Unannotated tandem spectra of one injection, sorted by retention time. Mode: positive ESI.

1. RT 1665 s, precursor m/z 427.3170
(324.3349, 21)
(327.2465, 999)
(345.1936, 63)
(370.2548, 28)
(371.2485, 146)
(381.3597, 20)
(397.3081, 139)
(408.3786, 26)
(409.3319, 234)
(410.2957, 22)

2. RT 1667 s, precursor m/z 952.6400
(654.2930, 209)
(655.3160, 308)
(692.4533, 273)
(693.4158, 120)
(709.3762, 145)
(710.3648, 551)
(711.3938, 837)
(748.5101, 92)
(749.5032, 268)
(765.4951, 138)
(766.4773, 597)
(767.4307, 999)
(805.5677, 80)
(823.5496, 121)

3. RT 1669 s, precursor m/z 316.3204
(88.0701, 37)
(106.0816, 258)
(174.1686, 34)
(188.0942, 52)
(246.2086, 46)
(255.2708, 44)
(256.2872, 51)
(259.9902, 245)
(270.2376, 324)
(272.2713, 39)
(297.2922, 125)
(298.2641, 793)
(299.2540, 90)
(316.3228, 999)

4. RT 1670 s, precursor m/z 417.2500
(107.0490, 40)
(108.0522, 21)
(119.0853, 42)
(120.0890, 21)
(132.1018, 36)
(181.0345, 61)
(199.0450, 44)
(249.0667, 43)
(305.1299, 346)
(311.2930, 21)
(361.1917, 999)
(417.2532, 264)

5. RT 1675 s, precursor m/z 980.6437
(259.1333, 263)
(637.4594, 160)
(639.4739, 129)
(691.2881, 92)
(729.4836, 77)
(747.4305, 201)
(785.5772, 585)
(803.5274, 571)
(841.5968, 999)
(859.5034, 453)
(897.6612, 982)
(915.5269, 176)
(931.6715, 80)
(962.6497, 204)

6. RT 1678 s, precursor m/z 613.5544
(171.0471, 107)
(203.1447, 334)
(253.3165, 123)
(269.2035, 999)
(271.2215, 143)
(287.2041, 256)
(291.2964, 99)
(309.2707, 241)
(327.2825, 618)
(343.2563, 97)
(381.3434, 170)
(557.3293, 270)
(595.4666, 210)
(596.3393, 105)

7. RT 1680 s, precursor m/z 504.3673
(124.9997, 999)
(182.0220, 173)
(184.0729, 970)
(226.2541, 164)
(251.0474, 342)
(252.0517, 218)
(288.2288, 143)
(292.1168, 190)
(347.1743, 203)
(348.1788, 375)
(391.2004, 259)
(392.2052, 493)
(447.2672, 133)
(448.2662, 596)

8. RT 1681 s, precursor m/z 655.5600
(145.0347, 238)
(201.1037, 226)
(203.1106, 281)
(215.1158, 229)
(267.2094, 301)
(297.1976, 272)
(315.2054, 209)
(341.2794, 999)
(342.2866, 314)
(369.2739, 190)
(371.2742, 997)
(599.3504, 620)
(637.5019, 328)
(638.3458, 198)

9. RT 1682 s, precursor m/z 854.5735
(183.9755, 275)
(259.1230, 80)
(654.6815, 65)
(655.6075, 699)
(669.5733, 201)
(713.5713, 97)
(794.5830, 91)
(795.6530, 64)
(799.5665, 71)
(818.6412, 132)
(819.4923, 151)
(835.6524, 354)
(836.6329, 999)
(837.5683, 258)

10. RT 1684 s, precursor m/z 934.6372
(527.3206, 72)
(637.2955, 79)
(639.5996, 31)
(675.1228, 99)
(693.3062, 352)
(731.4476, 318)
(749.3915, 999)
(750.0352, 27)
(787.5051, 100)
(805.3804, 191)
(843.6084, 74)
(861.6792, 48)
(899.6796, 180)
(916.6732, 36)

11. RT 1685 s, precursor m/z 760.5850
(184.0237, 999)
(184.9282, 37)
(504.4052, 27)
(522.4017, 225)
(575.5654, 130)
(603.6171, 20)
(606.5832, 36)
(742.6049, 91)

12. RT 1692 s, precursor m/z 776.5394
(183.9983, 89)
(577.5660, 151)
(591.5436, 999)
(592.2022, 49)
(758.6021, 340)

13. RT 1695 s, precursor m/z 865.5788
(184.0614, 76)
(473.5226, 58)
(491.4961, 141)
(511.4458, 69)
(605.6697, 151)
(652.5954, 87)
(654.6603, 269)
(679.6274, 53)
(680.6352, 999)
(819.6541, 51)
(821.9437, 53)
(829.7687, 89)
(847.6306, 755)
(848.5530, 107)

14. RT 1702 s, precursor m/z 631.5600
(265.2202, 82)
(271.2342, 70)
(272.2360, 75)
(293.2687, 114)
(321.2646, 28)
(341.3135, 767)
(342.3053, 999)
(343.3098, 260)
(345.2794, 73)
(346.2714, 92)
(349.2984, 58)
(557.5560, 47)
(575.4423, 31)
(613.5296, 42)

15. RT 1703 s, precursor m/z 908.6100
(283.0218, 234)
(570.3414, 125)
(626.6052, 112)
(647.5618, 148)
(648.5146, 999)
(650.5676, 119)
(653.5239, 94)
(712.6611, 134)
(849.6264, 108)
(852.3781, 128)
(873.7197, 118)
(879.7175, 159)
(890.6561, 970)
(891.6719, 178)

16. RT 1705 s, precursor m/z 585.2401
(211.1302, 245)
(339.9775, 162)
(568.1800, 999)

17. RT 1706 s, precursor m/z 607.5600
(184.0339, 190)
(247.2112, 177)
(248.2154, 179)
(265.2250, 851)
(266.2462, 821)
(267.2407, 440)
(268.2433, 334)
(321.2885, 178)
(322.2746, 255)
(532.5580, 251)
(533.6313, 95)
(551.3914, 200)
(588.4949, 96)
(589.5007, 999)

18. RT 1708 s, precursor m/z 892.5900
(483.2086, 142)
(501.2079, 367)
(539.2758, 114)
(557.2276, 406)
(633.2125, 149)
(651.3351, 325)
(689.4257, 354)
(707.3181, 982)
(745.4792, 563)
(763.3804, 999)
(801.5664, 284)
(819.5362, 481)
(857.6295, 149)
(874.6916, 160)

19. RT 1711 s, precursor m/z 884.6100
(184.0781, 83)
(282.9476, 87)
(508.4293, 140)
(510.5248, 61)
(602.8171, 57)
(624.5630, 164)
(625.6724, 66)
(628.6509, 67)
(699.5158, 67)
(842.1904, 51)
(848.5707, 108)
(849.6459, 86)
(866.6411, 999)
(867.6370, 200)

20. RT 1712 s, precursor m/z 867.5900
(184.0460, 141)
(585.4517, 91)
(607.6518, 131)
(654.7614, 83)
(656.6047, 524)
(682.7192, 225)
(689.5727, 93)
(729.6550, 60)
(769.6576, 114)
(823.5712, 55)
(831.6418, 96)
(848.9967, 127)
(849.6606, 999)
(850.5450, 184)

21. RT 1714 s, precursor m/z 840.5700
(184.0056, 30)
(627.5159, 34)
(629.5450, 28)
(653.5728, 85)
(654.6116, 132)
(655.5742, 999)
(656.1765, 58)
(804.5436, 25)
(822.6194, 140)

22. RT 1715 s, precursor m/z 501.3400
(443.3712, 133)
(444.3304, 999)
(445.2687, 621)
(445.9380, 34)

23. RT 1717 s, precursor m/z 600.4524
(203.0974, 26)
(263.1033, 29)
(269.1818, 70)
(270.2624, 63)
(313.2349, 999)
(314.2663, 539)
(367.3674, 29)
(488.3092, 37)
(499.2738, 28)
(543.3737, 167)
(544.3848, 480)
(564.5178, 25)
(582.3582, 217)
(583.4179, 208)

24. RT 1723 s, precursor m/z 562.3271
(206.1076, 263)
(224.1348, 141)
(252.1153, 382)
(255.0799, 256)
(270.3037, 82)
(311.1593, 256)
(328.1437, 621)
(329.2149, 75)
(488.3149, 88)
(503.3911, 110)
(506.2885, 490)
(516.3565, 999)
(544.4361, 521)
(545.3284, 121)

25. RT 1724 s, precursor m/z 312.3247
(183.2287, 32)
(192.1733, 114)
(220.0544, 61)
(240.1263, 40)
(242.2017, 48)
(255.2415, 60)
(256.1927, 228)
(266.2996, 49)
(277.3074, 153)
(280.3087, 37)
(284.3421, 90)
(294.3542, 999)
(295.3326, 242)
(297.1768, 104)

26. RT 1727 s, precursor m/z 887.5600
(264.9867, 26)
(282.9799, 999)
(511.4292, 20)
(603.3729, 27)
(605.5768, 456)
(627.5664, 753)
(645.5925, 69)
(869.6606, 31)

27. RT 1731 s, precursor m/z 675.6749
(110.8763, 31)
(124.9715, 41)
(163.1098, 38)
(184.0730, 999)
(185.0769, 291)
(186.0774, 101)
(227.7829, 36)
(233.0515, 38)
(360.3612, 36)
(428.7824, 37)
(633.2252, 39)

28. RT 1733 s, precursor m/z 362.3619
(95.0856, 50)
(101.0550, 37)
(137.1286, 38)
(176.9642, 40)
(178.9167, 38)
(251.0464, 999)
(294.1981, 42)
(296.8745, 49)
(297.9833, 45)
(307.1089, 299)
(327.2282, 314)

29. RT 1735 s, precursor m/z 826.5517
(91.0542, 21)
(95.0855, 42)
(102.0548, 53)
(109.1012, 20)
(119.0854, 28)
(133.1009, 27)
(184.0730, 999)
(185.0771, 21)
(203.1793, 38)
(341.3042, 233)
(627.5335, 114)

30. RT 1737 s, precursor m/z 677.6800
(184.0274, 138)
(185.0344, 27)
(321.2786, 37)
(323.3547, 23)
(338.3333, 538)
(339.3363, 999)
(340.3471, 593)
(603.4979, 40)
(617.6086, 22)
(621.4215, 83)
(659.5661, 40)
(660.5261, 22)

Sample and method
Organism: Homo sapiens
Instrument: LTQ Orbitrap Velos
Preparation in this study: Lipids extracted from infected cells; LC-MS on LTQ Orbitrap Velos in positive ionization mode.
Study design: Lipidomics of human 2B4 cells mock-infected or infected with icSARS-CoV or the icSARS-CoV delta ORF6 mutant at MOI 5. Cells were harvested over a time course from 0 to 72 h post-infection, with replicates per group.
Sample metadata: treatment: icSARS-CoV infection; strain: 2B4; dose: MOI 5; material: cells; time: 72 h post-infection; method: lipidomics, positive ionization, LTQ Orbitrap Velos
Dataset: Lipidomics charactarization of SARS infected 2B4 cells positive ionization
